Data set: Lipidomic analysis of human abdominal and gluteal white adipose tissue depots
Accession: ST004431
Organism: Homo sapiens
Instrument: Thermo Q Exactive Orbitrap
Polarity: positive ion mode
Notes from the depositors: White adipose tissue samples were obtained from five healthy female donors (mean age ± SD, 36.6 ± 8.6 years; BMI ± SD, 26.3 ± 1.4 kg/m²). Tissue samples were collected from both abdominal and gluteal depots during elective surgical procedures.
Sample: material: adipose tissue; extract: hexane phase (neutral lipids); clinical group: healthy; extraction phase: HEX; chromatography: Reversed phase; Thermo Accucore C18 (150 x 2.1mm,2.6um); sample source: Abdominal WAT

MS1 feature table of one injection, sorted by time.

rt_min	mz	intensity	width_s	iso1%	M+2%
24.86	273.262	1.4e5	19	-	-
24.86	893.800	1.3e5	21	-	-
24.90	895.810	1.1e6	13	51	-
24.90	1038.938	4.0e5	16	71	-
24.90	810.754	2.7e5	335	-	-
24.90	1171.054	2.6e5	13	73	-
24.90	968.907	2.4e5	11	-	-
24.90	770.851	1.9e5	148	-	-
24.95	584.526	3.7e5	585	-	-
24.95	371.163	3.4e5	245	-	-
24.95	571.462	1.3e5	24	-	-
24.99	883.771	8.5e5	365	-	-
24.99	995.840	6.8e5	16	64	27
24.99	619.603	2.6e5	29	-	-
24.99	401.218	1.1e5	13	-	-
25.03	1019.897	1.4e6	16	74	30
25.03	1002.937	1.4e6	19	-	-
25.03	946.875	8.6e5	21	-	-
25.03	1005.884	7.9e5	16	70	-
25.03	1069.027	6.5e5	13	67	32
25.03	1040.959	4.5e5	21	68	-
25.03	1185.076	4.1e5	46	82	-
25.03	1091.010	2.6e5	11	-	-
25.03	952.837	2.2e5	16	-	-
25.03	951.832	2.2e5	16	-	-
25.03	1190.029	1.7e5	30	-	-
25.08	857.796	2.6e5	11	-	-
25.08	865.769	1.3e5	67	-	-
25.12	516.427	9.6e5	584	-	-
25.12	998.798	1.7e5	11	-	-
25.12	681.485	1.6e5	450	-	-
25.17	607.567	1.4e6	16	46	-
25.17	612.557	1.2e6	590	-	-
25.17	970.916	1.0e6	13	69	-
25.17	1159.058	8.0e5	27	80	35
25.17	982.812	5.2e5	13	-	-
25.17	978.932	3.5e5	32	-	-
25.17	1164.013	3.1e5	32	83	-
25.17	980.922	2.9e5	11	-	-
25.17	971.778	2.7e5	13	-	-
25.17	579.536	2.7e5	16	-	-
25.17	975.873	2.4e5	11	-	-
25.17	1049.796	2.3e5	11	-	-
25.17	838.786	2.3e5	219	-	-
25.17	740.677	1.2e5	11	-	-
25.17	431.918	1.2e5	24	-	-
25.17	553.415	1.0e5	27	-	-
25.21	1043.012	8.6e5	16	75	29
25.21	864.839	7.4e5	16	54	-
25.21	1064.994	2.6e5	14	76	-
25.21	869.795	2.6e5	14	71	-
25.21	1187.085	1.6e5	35	-	-
25.26	969.826	5.1e5	19	64	-
25.26	593.586	3.9e5	13	-	-
25.26	875.842	2.5e5	11	-	-
25.26	772.542	1.2e5	32	-	-
25.30	357.148	4.0e5	274	-	-
25.35	988.843	4.3e5	14	70	-
25.35	925.817	3.9e5	16	89	-
25.35	298.347	1.3e5	43	-	-
25.39	1061.868	6.5e5	14	74	-
25.39	1133.043	5.5e5	24	76	-
25.39	689.645	2.9e5	19	-	-
25.39	1137.996	2.3e5	21	87	-
25.39	1051.841	2.2e5	11	80	-
25.39	793.712	1.6e5	285	-	-
25.39	1061.990	1.6e5	11	-	-
25.39	263.237	1.1e5	13	-	-
25.44	989.035	6.8e5	16	69	-
25.44	1028.956	4.4e5	22	77	-
25.44	932.903	3.2e5	27	80	-
25.44	1035.869	2.8e5	14	-	-
25.48	977.887	8.8e5	13	69	-
25.48	700.255	1.8e5	490	-	-
25.48	998.946	1.4e5	11	-	-
25.48	269.248	1.3e5	431	-	-
25.48	628.500	1.2e5	43	-	-
25.53	312.363	6.1e5	540	-	-
25.53	698.256	4.1e5	505	-	-
25.53	680.482	3.6e5	576	-	-
25.53	425.135	1.9e5	154	-	-
25.53	571.462	1.3e5	428	-	-
25.53	870.758	1.3e5	237	-	-
25.53	652.553	1.1e5	90	-	-
25.57	871.809	1.6e6	16	65	18
25.57	384.208	2.5e5	176	-	-
25.57	887.787	1.7e5	21	-	-
25.57	439.151	1.3e5	146	-	-
25.62	927.835	1.1e6	40	69	33
25.62	962.809	6.3e5	19	71	-
25.62	894.848	1.2e5	21	-	-
25.62	709.826	1.2e5	73	-	-
25.62	270.279	1.1e5	21	-	-
25.62	502.411	1.1e5	21	-	-
25.62	811.760	1.1e5	68	-	-
25.62	558.510	1.1e5	24	-	-
25.66	1035.854	6.0e5	13	77	-
25.66	906.887	4.6e5	16	73	-
25.66	963.833	2.7e5	11	-	-
25.66	1034.967	1.8e5	11	-	-
